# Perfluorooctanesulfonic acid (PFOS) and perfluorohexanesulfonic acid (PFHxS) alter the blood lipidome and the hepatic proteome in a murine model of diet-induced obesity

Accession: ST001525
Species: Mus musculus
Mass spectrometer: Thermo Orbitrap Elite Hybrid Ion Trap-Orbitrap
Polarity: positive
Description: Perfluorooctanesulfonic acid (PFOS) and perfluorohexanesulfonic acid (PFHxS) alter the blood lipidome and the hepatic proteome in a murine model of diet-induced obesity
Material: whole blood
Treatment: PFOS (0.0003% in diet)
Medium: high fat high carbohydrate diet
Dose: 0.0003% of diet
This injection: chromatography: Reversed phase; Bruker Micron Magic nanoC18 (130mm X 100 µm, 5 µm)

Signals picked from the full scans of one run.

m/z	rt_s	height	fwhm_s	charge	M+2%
1338.342	2640	1.8e3	56	-	-
860.164	2640	1.8e3	59	-	-
569.401	2640	1.8e3	21	-	-
908.237	2640	1.7e3	21	-	-
641.069	2640	1.7e3	58	-	-
429.442	2640	1.6e3	47	-	-
535.005	2640	1.6e3	66	-	-
517.122	2640	1.6e3	38	-	-
547.093	2640	1.5e3	29	-	-
383.065	2640	1.5e3	28	-	-
1099.254	2640	1.5e3	47	-	-
1044.264	2640	1.5e3	52	-	-
620.097	2640	1.4e3	42	-	-
933.221	2640	1.4e3	32	-	-
385.081	2640	1.3e3	59	-	-
370.355	2640	1.3e3	26	-	-
1128.314	2640	1.3e3	70	-	-
1229.298	2640	1.3e3	23	-	-
855.205	2645	1.6e4	96	1	49
637.145	2645	1.5e4	74	1	-
419.995	2645	1.2e4	22	-	-
624.040	2645	8.3e3	101	-	-
596.154	2645	8.0e3	21	-	-
781.186	2645	7.6e3	34	-	-
929.224	2645	6.9e3	64	-	-
702.212	2645	5.9e3	52	1	53
603.155	2645	5.8e3	57	-	-
475.039	2645	5.5e3	21	1	-
383.101	2645	4.7e3	42	-	-
1146.325	2645	4.2e3	66	1	106
366.372	2645	4.1e3	139	-	-
894.226	2645	4.1e3	21	1	-
604.158	2645	3.7e3	19	1	-
924.268	2645	3.7e3	46	-	-
925.269	2645	3.7e3	34	-	-
640.631	2645	3.6e3	21	-	-
683.006	2645	3.5e3	22	1	-
355.481	2645	3.3e3	13	-	-
433.047	2645	3.2e3	26	-	-
649.122	2645	3.0e3	51	-	-
